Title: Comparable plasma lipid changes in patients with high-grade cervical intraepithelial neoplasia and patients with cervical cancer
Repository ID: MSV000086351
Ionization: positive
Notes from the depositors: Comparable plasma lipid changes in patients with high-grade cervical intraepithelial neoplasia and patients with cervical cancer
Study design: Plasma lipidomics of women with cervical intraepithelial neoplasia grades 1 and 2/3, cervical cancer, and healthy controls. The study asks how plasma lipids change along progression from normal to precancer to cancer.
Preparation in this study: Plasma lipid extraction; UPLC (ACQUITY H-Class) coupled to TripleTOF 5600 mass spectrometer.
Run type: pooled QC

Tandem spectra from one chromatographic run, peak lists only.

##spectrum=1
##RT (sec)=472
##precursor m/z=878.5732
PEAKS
601.5075; 57 | 601.5179; 63 | 601.5248; 46 | 861.5357; 63 | 861.5523; 34 | 878.5724; 94 | 878.5850; 100
//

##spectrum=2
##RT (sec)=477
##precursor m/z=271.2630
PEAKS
59.0587; 5 | 59.0652; 5 | 159.1406; 5 | 271.2591; 74 | 271.2638; 100
//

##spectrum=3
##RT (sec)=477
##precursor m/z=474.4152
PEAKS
59.0598; 11 | 59.0717; 11 | 416.3458; 11 | 416.3545; 22 | 416.3631; 28 | 416.3689; 33 | 474.4084; 100 | 474.4177; 89
//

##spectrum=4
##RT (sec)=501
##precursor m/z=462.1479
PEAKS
341.0114; 13 | 341.0193; 17 | 429.0834; 26 | 429.0892; 43 | 445.0987; 17 | 445.1106; 100 | 445.1195; 87 | 445.1344; 35
445.1404; 22 | 462.1452; 82 | 462.1543; 74
//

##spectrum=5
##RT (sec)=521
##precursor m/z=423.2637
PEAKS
367.1844; 20 | 367.1926; 40 | 367.1980; 20 | 368.1896; 20 | 423.2615; 100
//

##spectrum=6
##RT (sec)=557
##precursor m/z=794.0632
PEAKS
782.5613; 38 | 782.5692; 48 | 782.5811; 43 | 783.5576; 29 | 783.5774; 48 | 794.0574; 100 | 794.0693; 67
//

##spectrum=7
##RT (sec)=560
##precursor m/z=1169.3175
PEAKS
848.6086; 13 | 1169.3191; 100 | 1169.3336; 90
//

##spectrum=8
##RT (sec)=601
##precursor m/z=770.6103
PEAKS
770.3314; 9 | 770.4764; 41 | 770.4843; 54 | 770.4921; 77 | 770.5000; 78 | 770.5078; 100 | 770.5196; 82 | 770.5314; 79
770.5432; 69 | 770.5510; 84 | 770.5588; 75 | 770.5667; 60 | 770.5784; 59 | 770.5863; 64 | 770.5941; 59 | 770.6098; 36
770.6334; 29 | 770.6490; 14 | 771.0570; 9
//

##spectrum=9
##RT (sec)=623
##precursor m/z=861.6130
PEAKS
774.5969; 11 | 790.5568; 11 | 839.5399; 11 | 861.6012; 89 | 861.6178; 100
//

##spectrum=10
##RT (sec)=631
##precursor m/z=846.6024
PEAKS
770.6027; 10 | 788.6033; 16 | 835.5816; 16 | 835.5939; 21 | 836.6071; 10 | 846.5917; 100 | 846.6082; 64
//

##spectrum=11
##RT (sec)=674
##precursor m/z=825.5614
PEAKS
808.5624; 5 | 809.5752; 5 | 809.6114; 8 | 810.5926; 5 | 822.9606; 5 | 825.5608; 100 | 825.5730; 73
//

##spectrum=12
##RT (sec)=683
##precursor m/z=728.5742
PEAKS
177.1173; 5 | 191.1429; 5 | 268.2886; 5 | 363.2934; 5 | 365.2619; 5 | 369.3453; 5 | 548.5425; 5 | 586.5044; 5
667.5516; 5 | 693.4350; 5 | 703.1572; 5 | 710.5799; 10 | 711.5633; 5 | 726.2960; 5 | 726.3340; 5 | 728.5671; 100
728.5748; 65
//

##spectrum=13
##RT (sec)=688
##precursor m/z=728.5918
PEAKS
133.0862; 5 | 548.5458; 5 | 566.5068; 5 | 566.5370; 5 | 710.5759; 10 | 710.5909; 16 | 726.3414; 5 | 728.5859; 89
728.5974; 100
//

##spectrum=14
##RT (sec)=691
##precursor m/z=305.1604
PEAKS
59.0697; 5 | 69.0731; 5 | 113.0584; 15 | 114.0597; 10 | 199.1701; 5 | 200.1704; 5 | 288.2199; 10 | 305.1564; 100
305.1613; 60
//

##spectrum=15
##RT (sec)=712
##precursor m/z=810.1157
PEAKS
184.0680; 100 | 706.7099; 50 | 729.6127; 50 | 752.5356; 50 | 757.3883; 50 | 759.2208; 50 | 761.5779; 50 | 765.9786; 50
766.5457; 50 | 770.5684; 50 | 779.3314; 50 | 779.6983; 50 | 783.5694; 50
//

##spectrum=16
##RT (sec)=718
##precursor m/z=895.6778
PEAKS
837.5916; 40 | 837.6038; 55 | 837.6120; 100 | 837.6243; 70 | 837.6447; 30 | 895.6769; 81
//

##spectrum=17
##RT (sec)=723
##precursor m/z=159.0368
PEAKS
54.9881; 4 | 72.0843; 8 | 98.9737; 100 | 98.9765; 58 | 98.9793; 46 | 98.9836; 21 | 99.0918; 4 | 99.9771; 8
159.0354; 21 | 159.0407; 17
//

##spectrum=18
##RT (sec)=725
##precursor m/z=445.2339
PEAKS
59.0642; 25 | 341.0161; 12 | 428.3863; 12 | 429.0796; 25 | 445.2319; 100
//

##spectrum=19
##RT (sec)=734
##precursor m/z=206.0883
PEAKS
146.9151; 15 | 149.0153; 15 | 149.0205; 30 | 149.0239; 50 | 149.0308; 25 | 150.0243; 100 | 150.0312; 60 | 206.0878; 30
//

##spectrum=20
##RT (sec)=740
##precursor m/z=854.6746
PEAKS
796.5867; 22 | 796.5947; 64 | 796.6146; 61 | 796.6265; 100 | 796.6345; 55 | 796.6425; 38 | 796.6545; 19 | 854.6645; 88
854.6727; 85
//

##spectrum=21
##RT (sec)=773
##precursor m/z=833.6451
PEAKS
812.6457; 7 | 833.6390; 100 | 833.6472; 91
//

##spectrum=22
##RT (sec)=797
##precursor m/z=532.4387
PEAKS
143.0164; 9 | 329.1967; 9 | 329.2121; 13 | 515.3820; 15 | 515.3949; 43 | 515.4045; 74 | 515.4109; 100 | 515.4302; 28
515.4430; 13 | 532.4341; 39 | 532.4407; 60
//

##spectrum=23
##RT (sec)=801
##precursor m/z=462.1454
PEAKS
341.0161; 16 | 429.0740; 16 | 429.0798; 26 | 445.0980; 23 | 445.1070; 39 | 445.1129; 45 | 445.1219; 75 | 462.1384; 100
462.1475; 87
//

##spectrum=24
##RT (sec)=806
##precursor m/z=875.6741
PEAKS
184.0679; 3 | 875.6638; 78 | 875.6721; 100 | 875.6846; 61
//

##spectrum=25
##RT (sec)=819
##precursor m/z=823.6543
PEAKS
184.0680; 2 | 801.6635; 7 | 823.6423; 100 | 823.6544; 64 | 823.6625; 57
//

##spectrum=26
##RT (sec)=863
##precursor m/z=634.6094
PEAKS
616.5670; 7 | 616.5775; 17 | 616.5880; 24 | 616.5985; 57 | 616.6055; 62 | 616.6231; 18 | 616.6301; 19 | 616.6371; 9
634.6176; 100
//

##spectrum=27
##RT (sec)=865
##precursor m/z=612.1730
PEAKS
577.5156; 10 | 581.9210; 7 | 612.1712; 100
//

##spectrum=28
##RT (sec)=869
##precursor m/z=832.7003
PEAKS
652.6562; 5 | 832.6957; 71 | 832.7039; 100
//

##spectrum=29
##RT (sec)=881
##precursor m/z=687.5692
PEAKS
59.0608; 2 | 687.5610; 81 | 687.5721; 100
//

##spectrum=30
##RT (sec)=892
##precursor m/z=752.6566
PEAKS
59.0596; 5 | 752.6520; 60 | 752.6598; 100 | 752.6675; 70
//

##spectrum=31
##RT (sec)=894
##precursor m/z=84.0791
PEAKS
56.0586; 5 | 57.0798; 5 | 84.0794; 52 | 84.0820; 100
//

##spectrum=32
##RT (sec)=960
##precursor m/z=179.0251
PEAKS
120.9724; 25 | 120.9787; 50 | 136.0193; 12 | 137.9973; 37 | 138.0039; 50 | 161.9942; 19 | 179.0270; 100
//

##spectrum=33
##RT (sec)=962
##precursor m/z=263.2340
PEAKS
104.9925; 38 | 132.1353; 47 | 132.1385; 100 | 263.2346; 47
//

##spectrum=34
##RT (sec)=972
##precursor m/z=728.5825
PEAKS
711.5412; 6 | 728.5754; 70 | 728.5868; 100
//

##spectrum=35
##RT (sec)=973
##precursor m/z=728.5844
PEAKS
711.5881; 10 | 728.5770; 100 | 728.5846; 100 | 728.5922; 95
//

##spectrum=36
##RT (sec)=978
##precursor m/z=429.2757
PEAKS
59.0620; 10 | 341.0166; 10 | 370.9383; 10 | 429.2706; 59 | 429.2764; 100
//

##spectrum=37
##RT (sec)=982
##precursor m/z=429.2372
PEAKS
59.0610; 14 | 371.1613; 9 | 429.2323; 57 | 429.2411; 100
//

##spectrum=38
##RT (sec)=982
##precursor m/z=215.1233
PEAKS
59.0597; 34 | 59.0663; 45 | 59.0706; 45 | 127.0803; 22 | 127.1058; 22 | 131.0820; 22 | 156.9486; 34 | 173.1216; 45
215.1195; 66 | 215.1237; 100
//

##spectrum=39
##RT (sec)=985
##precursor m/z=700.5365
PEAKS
659.2695; 28 | 659.2840; 16 | 659.2913; 16 | 659.2985; 16 | 700.5377; 100 | 700.5451; 72
//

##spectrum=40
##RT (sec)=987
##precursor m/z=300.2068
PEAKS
89.0586; 9 | 133.0826; 9 | 242.0359; 9 | 283.1663; 50 | 283.1711; 59 | 283.1758; 72 | 283.1853; 55 | 285.7637; 4
294.1941; 4 | 300.2029; 100 | 300.2103; 23
//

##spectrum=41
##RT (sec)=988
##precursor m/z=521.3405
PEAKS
463.2485; 9 | 463.2789; 22 | 463.2910; 65 | 463.3002; 100 | 463.3093; 57 | 521.3438; 39
//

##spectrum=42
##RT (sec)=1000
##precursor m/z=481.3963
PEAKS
481.0847; 11 | 481.2210; 17 | 481.2427; 39 | 481.2489; 39 | 481.2582; 33 | 481.2675; 33 | 481.2861; 22 | 481.3047; 17
481.3543; 11 | 481.3729; 28 | 481.3884; 33 | 481.3946; 100 | 481.4039; 72 | 481.4132; 33 | 481.4318; 28 | 481.8039; 5
481.8628; 5
//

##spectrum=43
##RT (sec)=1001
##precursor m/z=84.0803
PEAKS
84.0458; 9 | 84.0808; 100 | 84.0860; 67 | 84.0899; 18
//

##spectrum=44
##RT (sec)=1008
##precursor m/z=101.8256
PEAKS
58.0672; 18 | 58.0715; 21 | 60.0476; 100 | 60.0848; 93 | 74.0989; 40
//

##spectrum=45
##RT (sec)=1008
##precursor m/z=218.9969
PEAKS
59.0597; 12 | 59.0641; 29 | 59.0695; 21 | 98.9764; 12 | 158.9996; 12 | 159.0157; 21 | 159.0335; 25 | 160.9403; 16
218.9995; 100
//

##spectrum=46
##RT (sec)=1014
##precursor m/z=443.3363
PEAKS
385.2448; 9 | 443.3407; 100
//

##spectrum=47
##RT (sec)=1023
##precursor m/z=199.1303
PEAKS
111.1177; 33 | 158.0121; 100 | 158.0156; 50 | 199.1274; 75
//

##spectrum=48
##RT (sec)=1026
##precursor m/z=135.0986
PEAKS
59.0531; 5 | 59.0586; 5 | 73.0626; 11 | 73.0674; 22 | 73.0698; 22 | 89.0598; 17 | 93.0748; 5 | 106.9284; 5
107.0482; 5 | 107.0950; 5 | 117.0757; 5 | 117.0864; 5 | 135.0963; 55 | 135.0996; 100
//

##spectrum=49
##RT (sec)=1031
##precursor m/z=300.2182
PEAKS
59.0718; 5 | 89.0627; 10 | 133.0875; 16 | 177.1116; 21 | 239.1452; 10 | 242.0578; 10 | 283.1591; 16 | 283.1734; 100
283.1782; 79 | 283.1853; 42 | 283.2638; 10 | 283.2971; 5 | 284.7162; 5 | 284.8568; 5 | 292.8143; 5
//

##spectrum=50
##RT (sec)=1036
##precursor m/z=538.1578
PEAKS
283.0475; 16 | 505.0940; 8 | 505.1067; 16 | 521.1246; 12 | 538.1559; 100
//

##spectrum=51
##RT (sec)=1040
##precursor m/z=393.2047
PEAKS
59.0693; 9 | 149.0255; 19 | 150.0207; 14 | 151.0261; 19 | 228.9880; 9 | 393.2032; 100
//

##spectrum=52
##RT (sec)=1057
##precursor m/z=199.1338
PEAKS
98.9750; 19 | 111.1135; 24 | 111.1165; 34 | 158.0124; 100 | 158.0177; 34 | 199.1377; 77
//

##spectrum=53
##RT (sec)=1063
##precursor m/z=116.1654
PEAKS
72.0818; 5 | 74.0978; 100
//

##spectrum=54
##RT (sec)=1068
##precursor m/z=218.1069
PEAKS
98.9736; 23 | 98.9778; 27 | 158.0089; 77 | 158.0142; 100 | 158.0178; 55 | 159.0139; 14 | 159.9400; 9 | 218.1035; 50
218.1098; 32
//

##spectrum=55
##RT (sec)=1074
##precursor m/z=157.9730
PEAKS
54.9921; 10 | 98.9610; 21 | 98.9709; 16 | 98.9737; 58 | 98.9765; 69 | 116.9521; 16 | 144.9628; 10 | 157.9700; 47
157.9736; 100
//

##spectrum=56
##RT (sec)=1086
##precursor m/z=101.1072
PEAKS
55.0592; 4 | 57.0489; 4 | 58.0629; 4 | 58.0672; 4 | 59.0630; 35 | 59.0674; 18 | 73.0893; 4 | 101.1033; 45
101.1061; 100 | 101.1104; 91
//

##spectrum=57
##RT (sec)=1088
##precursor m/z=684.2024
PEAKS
281.0443; 3 | 341.0083; 3 | 355.0592; 3 | 429.0857; 3 | 449.0444; 3 | 471.9521; 3 | 474.7863; 3 | 489.0411; 3
498.8065; 3 | 516.7208; 3 | 518.8749; 3 | 558.7885; 3 | 560.3527; 3 | 560.8143; 3 | 561.8185; 3 | 562.8639; 3
662.2616; 3 | 684.1981; 100 | 684.2054; 50
//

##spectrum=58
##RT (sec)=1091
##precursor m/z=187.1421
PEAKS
55.0613; 24 | 83.0848; 49 | 88.0242; 100 | 145.0903; 49 | 169.9646; 49
//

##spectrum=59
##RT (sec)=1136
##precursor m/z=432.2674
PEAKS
89.0573; 14 | 415.2363; 42 | 415.2449; 72 | 415.2535; 72 | 415.2593; 86 | 415.2679; 42 | 432.2673; 100
//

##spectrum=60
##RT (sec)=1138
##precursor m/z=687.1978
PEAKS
430.0825; 7 | 624.9321; 7 | 643.0287; 4 | 643.1111; 4 | 643.3226; 4 | 643.7634; 4 | 643.8817; 4 | 643.9498; 4
646.7782; 4 | 649.2815; 4 | 652.3633; 4 | 687.1891; 68 | 687.1965; 100 | 687.2039; 47
//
